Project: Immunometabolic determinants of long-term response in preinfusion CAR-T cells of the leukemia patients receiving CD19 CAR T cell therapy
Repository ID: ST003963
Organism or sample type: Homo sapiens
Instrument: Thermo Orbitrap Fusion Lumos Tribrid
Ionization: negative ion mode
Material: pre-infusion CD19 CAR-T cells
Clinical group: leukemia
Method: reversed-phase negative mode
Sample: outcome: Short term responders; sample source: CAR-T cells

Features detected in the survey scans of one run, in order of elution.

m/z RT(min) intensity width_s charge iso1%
162.8393 2.19 1.3e5 33 - -
163.8977 2.19 1.1e5 33 - -
136.9100 2.19 6.0e4 33 - -
125.8734 2.21 3.1e5 5 - -
116.9325 2.21 5.7e4 12 - -
202.0612 2.22 2.4e5 7 - -
161.8501 2.22 8.8e4 30 - -
100.9337 2.23 1.1e5 29 - -
180.8999 2.23 1.1e5 32 - -
146.9236 2.23 9.2e4 37 - -
125.8734 2.24 3.4e5 5 - -
160.8423 2.24 1.3e5 33 - -
189.8707 2.25 5.6e4 31 - -
202.0900 2.26 3.1e5 3 - -
129.9365 2.26 1.5e5 7 - -
202.4755 2.26 7.9e4 5 - -
202.0578 2.26 1.3e5 12 - -
112.9994 2.28 2.4e5 11 - -
219.8626 2.29 8.3e4 30 - -
329.8387 2.30 5.9e4 31 - -
192.9293 2.31 1.2e5 67 - -
261.8511 2.32 2.5e5 32 - -
128.0354 2.32 1.8e5 7 - -
233.9309 2.32 1.6e5 33 - -
129.9365 2.32 1.5e5 7 - -
202.0504 2.32 7.2e4 7 - -
127.8704 2.33 2.2e5 31 - -
135.9022 2.33 2.1e5 31 - -
540.0540 2.33 9.7e4 7 1 20
179.9365 2.33 7.1e4 33 - -
187.8738 2.33 6.8e4 31 - -
170.8711 2.33 5.4e4 32 - -
213.8732 2.33 5.3e4 30 - -
113.0245 2.33 5.0e4 29 - -
112.9994 2.34 2.3e5 7 - -
241.8922 2.34 1.7e5 33 - -
342.8251 2.34 7.5e4 31 - -
137.0358 2.37 1.1e5 14 - -
202.0516 2.37 7.1e4 8 - -
209.8335 2.38 2.4e5 31 - -
159.8603 2.38 1.6e5 31 - -
118.9270 2.38 1.5e5 5 - -
101.9412 2.38 7.5e4 32 - -
199.9005 2.38 6.9e4 32 - -
157.8633 2.39 2.4e5 31 - -
197.9034 2.39 2.0e5 31 - -
196.0234 2.39 9.5e4 6 - -
163.8471 2.39 8.6e4 31 - -
219.8456 2.39 7.2e4 32 - -
125.8734 2.40 3.6e5 11 - -
272.9579 2.40 1.1e5 6 - -
227.9603 2.40 6.9e4 6 - -
116.9332 2.41 7.3e4 10 - -
116.9329 2.42 5.3e4 18 - -
201.6853 2.42 8.1e4 26 - -
202.0457 2.42 4.9e4 5 - -
350.8585 2.43 4.8e4 30 - -
378.7787 2.45 4.9e4 30 - -
118.9269 2.46 1.3e5 2 - -
209.9268 2.46 4.8e4 32 - -
129.9365 2.47 1.4e5 6 - -
236.9291 2.47 1.1e5 32 - -
202.0557 2.47 8.4e4 10 - -
352.8539 2.49 3.6e5 31 - -
112.9994 2.49 2.2e5 14 - -
114.9342 2.49 2.0e5 9 - -
285.9088 2.49 7.0e4 32 - -
146.9388 2.50 3.9e5 34 1 3
227.8945 2.50 2.1e5 32 - -
307.8561 2.50 1.9e5 31 1 7
375.8437 2.50 5.6e4 31 - -
174.9563 2.54 2.3e5 34 - -
257.9137 2.55 5.0e4 32 - -
420.8413 2.58 1.7e5 30 - -
129.9365 2.58 1.4e5 7 - -
229.8744 2.58 6.7e4 32 - -
198.9375 2.59 1.5e5 35 - -
102.9489 2.59 8.6e4 33 - -
137.8992 2.60 6.2e4 31 - -
202.0439 2.60 5.2e4 9 - -
158.9788 2.60 5.0e4 34 - -
239.9031 2.61 1.4e5 31 - -
252.9163 2.61 6.1e4 31 - -
488.8286 2.62 6.1e4 30 - -
146.9661 2.62 4.9e4 31 - -
114.9342 2.63 1.7e5 62 - -
118.9269 2.63 1.1e5 2 - -
450.8822 2.65 5.4e4 3 - -
255.9382 2.66 2.4e5 10 - -
112.9993 2.66 2.1e5 2 - -
257.9351 2.66 7.9e4 10 - -
255.8222 2.66 7.8e4 4 - -
116.9332 2.67 5.1e4 14 - -
237.9719 2.68 1.6e5 10 - -
176.9795 2.68 1.6e5 10 - -
271.9328 2.68 1.2e5 8 - -
412.9353 2.68 1.2e5 8 1 13
118.9271 2.68 1.0e5 5 - -
285.8800 2.69 3.3e5 7 1 6
249.9033 2.69 9.6e4 8 - -
206.0213 2.69 8.9e4 9 - -
201.6830 2.69 8.0e4 14 - -
463.9202 2.69 5.9e4 7 - -
272.9407 2.69 5.4e4 8 - -
267.0542 2.69 5.0e4 6 - -
637.9948 2.69 5.0e4 6 - -
287.0600 2.70 3.5e5 6 1 9
318.9974 2.70 3.2e5 6 1 10
281.0430 2.70 1.2e5 5 - -
303.0251 2.70 7.7e4 6 - -
295.0197 2.70 6.2e4 5 - -
240.9438 2.70 4.9e4 6 - -
294.0123 2.71 2.6e5 5 - -
331.9844 2.71 2.2e5 6 1 10
202.0612 2.71 2.1e5 8 - -
241.9408 2.71 1.6e5 7 - -
593.0227 2.71 1.2e5 5 1 22
202.0994 2.71 1.1e5 15 - -
421.0679 2.71 7.8e4 4 - -
202.4731 2.71 7.8e4 10 - -
403.0947 2.71 7.6e4 5 - -
409.1119 2.71 7.2e4 5 - -
219.0211 2.71 6.3e4 6 - -
212.9374 2.71 5.7e4 9 - -
218.9744 2.71 5.4e4 8 - -
202.0901 2.72 2.9e5 37 - -
291.8918 2.72 2.6e5 8 1 15
471.9787 2.72 2.0e5 5 1 22
516.9761 2.72 1.3e5 6 1 17
301.0111 2.72 1.2e5 5 - -
808.3125 2.72 1.0e5 15 - -
261.9725 2.72 8.6e4 8 - -
281.0520 2.72 7.2e4 5 - -
201.9986 2.72 6.7e4 6 - -
539.9663 2.72 6.6e4 6 - -
396.9403 2.72 6.6e4 7 - -
305.0234 2.72 6.3e4 5 - -
292.0132 2.72 5.1e4 5 - -
322.9932 2.72 5.1e4 6 - -
462.0235 2.73 2.9e5 6 1 30
260.9622 2.73 2.1e5 8 1 8
295.0014 2.73 2.0e5 5 - -
210.9402 2.73 2.0e5 9 - -
615.0046 2.73 1.7e5 5 1 50
117.0195 2.73 1.6e5 105 - -
264.0718 2.73 1.4e5 5 - -
241.0032 2.73 1.3e5 8 - -
320.9979 2.73 1.3e5 6 - -
309.0420 2.73 1.1e5 7 - -
353.9665 2.73 9.8e4 7 - -
228.9770 2.73 9.0e4 8 - -
415.9668 2.73 7.3e4 7 - -
279.8906 2.73 7.0e4 7 - -
298.0114 2.73 6.7e4 6 - -
243.9138 2.73 6.6e4 8 - -
284.8856 2.73 5.3e4 7 - -
143.0264 2.74 5.3e4 9 - -
119.0321 2.75 1.9e5 5 - -
363.9953 2.75 1.1e5 8 1 12
266.9698 2.75 9.3e4 10 - -
263.9715 2.75 8.7e4 9 - -
222.9694 2.75 7.5e4 10 - -
441.9381 2.75 5.4e4 8 - -
189.0320 2.76 2.5e5 10 - -
202.0579 2.76 1.6e5 5 - -
118.9270 2.76 9.7e4 3 - -
204.9961 2.76 8.8e4 9 - -
291.9827 2.77 7.3e4 4 - -
179.0032 2.77 7.1e4 10 - -
261.0530 2.77 5.6e4 3 - -
116.9328 2.77 5.4e4 10 - -
264.9601 2.77 5.1e4 7 - -
382.8947 2.78 1.3e5 5 - -
211.0136 2.78 1.0e5 5 - -
257.8192 2.78 7.9e4 10 - -
315.9493 2.78 6.1e4 10 - -
261.9419 2.79 5.5e4 5 - -
450.8821 2.79 5.4e4 5 - -
202.0563 2.80 1.4e5 3 - -
163.8977 2.80 6.9e4 41 - -
202.4762 2.80 5.1e4 5 - -
118.9270 2.81 1.1e5 6 - -
100.9337 2.82 8.4e4 51 - -
367.9273 2.82 6.3e4 5 - -
279.0390 2.82 5.6e4 6 - -
261.8510 2.83 1.6e5 52 - -
387.9849 2.83 1.2e5 5 1 12
119.9077 2.83 6.4e4 45 - -
377.9562 2.83 5.6e4 5 - -
129.9365 2.84 1.1e5 16 - -
289.0679 2.84 1.1e5 5 - -
236.9291 2.85 1.1e5 84 - -
135.9022 2.86 1.6e5 70 - -
233.9309 2.86 1.5e5 85 - -
219.8626 2.86 6.1e4 26 - -
352.8539 2.87 3.0e5 71 1 10
285.9088 2.87 6.8e4 71 - -
179.9365 2.89 5.9e4 73 - -
137.8992 2.89 5.7e4 27 - -
488.8286 2.91 5.4e4 25 - -
187.8737 2.92 5.3e4 26 - -
307.8562 2.93 1.9e5 71 1 6
157.8633 2.93 1.8e5 27 - -
241.8922 2.93 1.2e5 71 - -
101.9412 2.93 6.4e4 85 - -
122.8943 2.93 5.9e4 26 - -
163.8471 2.93 5.7e4 25 - -
125.8733 2.95 2.5e5 14 - -
227.8945 2.95 1.8e5 70 - -
127.8704 2.95 1.6e5 26 - -
342.8251 2.95 4.9e4 26 - -
209.8335 2.96 1.6e5 25 - -
192.9292 2.96 8.7e4 71 - -
229.8744 2.96 6.7e4 71 - -
161.8501 2.96 5.6e4 25 - -
164.9573 2.96 5.4e4 71 - -
112.9994 2.97 2.3e5 26 - -
231.9318 2.97 1.2e5 88 - -
159.8603 2.97 1.1e5 27 - -
144.9236 2.98 1.6e5 63 - -
302.0519 2.98 1.1e5 7 - -
202.4728 2.98 6.6e4 8 - -
199.9005 2.98 5.6e4 69 - -
173.9264 2.99 1.5e5 65 - -
320.0625 2.99 1.5e5 7 - -
239.9031 2.99 1.4e5 71 - -
136.9100 3.00 5.3e4 71 - -
420.8413 3.00 1.5e5 26 - -
180.8999 3.01 9.1e4 71 - -
146.9236 3.04 7.2e4 71 - -
252.9163 3.05 6.1e4 71 - -
125.8733 3.06 2.4e5 6 - -
197.9034 3.06 1.6e5 70 - -
118.9270 3.06 9.3e4 10 - -
202.0577 3.08 1.2e5 3 - -
129.9365 3.10 1.1e5 11 - -
202.0573 3.18 1.1e5 3 - -
132.8680 3.19 5.1e4 85 - -
124.0769 3.20 1.2e5 3 - -
201.6820 3.20 6.9e4 3 - -
112.9994 3.22 2.1e5 3 - -
202.0581 3.22 1.3e5 5 - -
186.0853 3.22 1.0e5 6 - -
202.1025 3.22 8.8e4 5 - -
186.0901 3.22 5.3e4 6 - -
380.9823 3.23 7.8e4 8 - -
329.0047 3.23 7.5e4 7 - -
202.4757 3.23 6.9e4 20 - -
325.9954 3.23 5.2e4 7 - -
294.0102 3.23 5.0e4 7 - -
320.9711 3.24 3.5e5 8 1 10
395.1439 3.24 3.0e5 5 1 19
346.9192 3.24 2.3e5 6 1 11
121.0446 3.24 1.8e5 8 - -
124.0770 3.24 1.7e5 2 1 7
244.0359 3.24 1.3e5 7 - -
373.1619 3.24 1.2e5 5 1 19
356.9248 3.24 8.9e4 7 - -
447.9276 3.24 8.7e4 8 1 17
398.9874 3.24 7.3e4 8 - -
284.0544 3.24 7.2e4 7 - -
271.0551 3.24 7.1e4 7 - -
350.9131 3.24 6.8e4 6 - -
306.0363 3.24 6.6e4 7 - -
202.0443 3.24 5.5e4 11 - -
142.0876 3.25 3.4e5 7 1 8
202.0612 3.25 2.2e5 12 - -
168.0669 3.25 1.6e5 7 1 11
275.9733 3.25 1.1e5 7 - -
201.6850 3.25 9.6e4 8 - -
462.0503 3.25 8.3e4 6 1 31
268.9999 3.25 5.6e4 6 - -
370.9537 3.25 5.2e4 7 - -
202.0900 3.26 3.1e5 14 - -
202.0995 3.26 1.1e5 7 - -
131.0351 3.26 9.6e4 92 - -
202.0538 3.26 8.9e4 18 - -
315.0055 3.26 5.4e4 7 - -
353.9898 3.27 6.5e4 8 - -
115.9209 3.28 1.7e5 35 - -
322.0524 3.28 4.9e4 8 - -
121.0446 3.33 1.5e5 6 - -
276.0176 3.37 5.0e4 5 - -
125.8734 3.37 2.1e5 42 - -
202.0549 3.37 5.9e4 3 - -
129.9365 3.38 9.1e4 5 - -
102.9489 3.42 8.0e4 85 - -
371.9012 3.49 5.1e4 41 - -
633.1271 3.54 9.2e4 7 1 29
146.9388 3.55 4.0e5 85 - -
129.9365 3.55 8.1e4 17 - -
258.9159 3.55 5.4e4 43 - -
664.0570 3.55 5.2e4 8 - -
257.9138 3.56 5.0e4 83 - -
202.0900 3.57 2.0e5 26 - -
202.0579 3.58 1.3e5 9 - -
118.9270 3.60 6.4e4 11 - -
201.6818 3.61 5.0e4 16 - -
321.0495 3.64 1.0e5 7 1 12
281.9501 3.66 9.3e4 6 - -
225.9158 3.66 7.4e4 6 - -
253.9552 3.66 5.0e4 6 - -
235.9444 3.67 1.1e5 6 - -
271.9214 3.67 5.2e4 6 - -
202.0462 3.67 4.9e4 7 - -
202.0491 3.74 6.2e4 8 - -
202.0580 3.78 9.6e4 7 - -
375.8437 3.78 5.6e4 42 - -
118.9269 3.79 5.8e4 3 - -
198.9376 3.83 2.1e5 83 - -
118.9270 3.83 5.7e4 9 - -
121.0445 3.85 1.3e5 4 - -
125.8733 3.91 2.2e5 5 - -
160.8423 3.92 1.1e5 71 - -
162.8394 3.92 1.1e5 71 - -
187.8614 3.92 5.0e4 50 - -
202.0558 3.96 1.7e5 3 - -
117.0194 3.96 1.4e5 4 - -
202.4719 3.96 7.9e4 6 - -
557.1369 3.97 3.4e5 3 1 22
586.0965 3.97 2.7e5 3 1 17
994.3145 3.97 2.5e5 3 2 84
588.0668 3.97 1.8e5 3 1 56
303.0507 3.97 1.7e5 3 - -
202.0962 3.97 1.6e5 6 - -
550.1661 3.97 1.6e5 2 - -
201.6851 3.97 1.4e5 6 - -
330.0697 3.97 1.4e5 3 1 15
971.3112 3.97 1.3e5 3 2 84
366.9990 3.97 1.2e5 3 - -
325.0327 3.97 1.2e5 3 - -
365.0509 3.97 1.2e5 3 - -
202.4756 3.97 1.2e5 7 3 56
751.2347 3.97 1.1e5 3 2 61
350.0724 3.97 9.1e4 3 - -
718.0958 3.97 8.8e4 3 1 52
202.0382 3.97 8.8e4 3 - -
202.1056 3.97 8.0e4 4 - -
403.0490 3.97 7.9e4 3 1 13
397.0319 3.97 7.8e4 3 - -
479.9842 3.97 7.4e4 3 - -
572.1481 3.97 7.1e4 2 - -
150.0424 3.97 7.1e4 3 - -
352.0516 3.97 6.7e4 3 - -
415.0050 3.97 6.4e4 3 - -
116.0355 3.97 6.2e4 195 - -
913.2874 3.97 6.0e4 3 2 71
406.9919 3.97 5.8e4 3 - -
312.0954 3.97 5.6e4 3 - -
387.0329 3.97 5.5e4 3 - -
410.0014 3.97 5.4e4 3 - -
601.2485 3.97 5.4e4 3 - -
625.1246 3.97 5.1e4 3 - -
687.1666 3.97 5.0e4 3 - -
511.9217 3.97 4.9e4 3 - -
202.0931 3.98 3.7e5 5 - -
165.1488 3.98 2.1e5 3 - -
202.0994 3.98 1.7e5 3 - -
391.9390 3.98 1.3e5 3 1 14
306.0770 3.98 1.3e5 3 - -
401.9677 3.98 1.3e5 4 1 29
202.1121 3.98 7.0e4 3 - -
427.0072 3.98 6.6e4 3 1 42
305.0476 3.98 5.6e4 3 - -
364.1190 3.98 5.2e4 3 - -
400.0802 3.99 2.9e5 3 1 14
129.0195 3.99 9.6e4 111 - -
477.0153 3.99 7.8e4 3 - -
202.1025 3.99 7.8e4 7 - -
201.3520 3.99 6.7e4 5 - -
272.0891 3.99 6.6e4 3 - -
478.0224 3.99 6.2e4 3 - -
359.9965 3.99 5.2e4 3 - -
328.0592 3.99 5.1e4 3 - -
431.0098 3.99 5.0e4 3 1 36
121.0446 4.00 1.4e5 8 - -
201.6821 4.00 8.0e4 5 - -
115.9209 4.00 1.0e5 7 - -
200.0038 4.00 5.3e4 3 - -
112.9994 4.01 2.6e5 57 1 5
117.9288 4.01 2.1e5 4 - -
117.0195 4.01 1.9e5 14 - -
462.0674 4.01 1.0e5 6 1 17
486.2212 4.01 6.6e4 3 - -
118.9271 4.01 4.9e4 14 - -
219.8457 4.02 6.6e4 11 - -
147.0302 4.02 6.6e4 9 - -
186.0775 4.05 1.9e5 3 - -
117.9288 4.06 1.9e5 10 - -
129.0195 4.06 1.6e5 12 1 6
127.8704 4.06 1.3e5 10 - -
420.8415 4.06 9.9e4 11 1 13
219.8628 4.06 5.3e4 10 - -
195.8118 4.07 2.4e5 10 - -
127.0151 4.07 1.3e5 26 - -
180.9737 4.08 5.1e4 83 - -
197.8091 4.09 2.9e5 9 - -
199.8064 4.09 1.3e5 9 - -
209.8335 4.09 1.3e5 10 - -
217.8656 4.12 3.2e5 10 - -
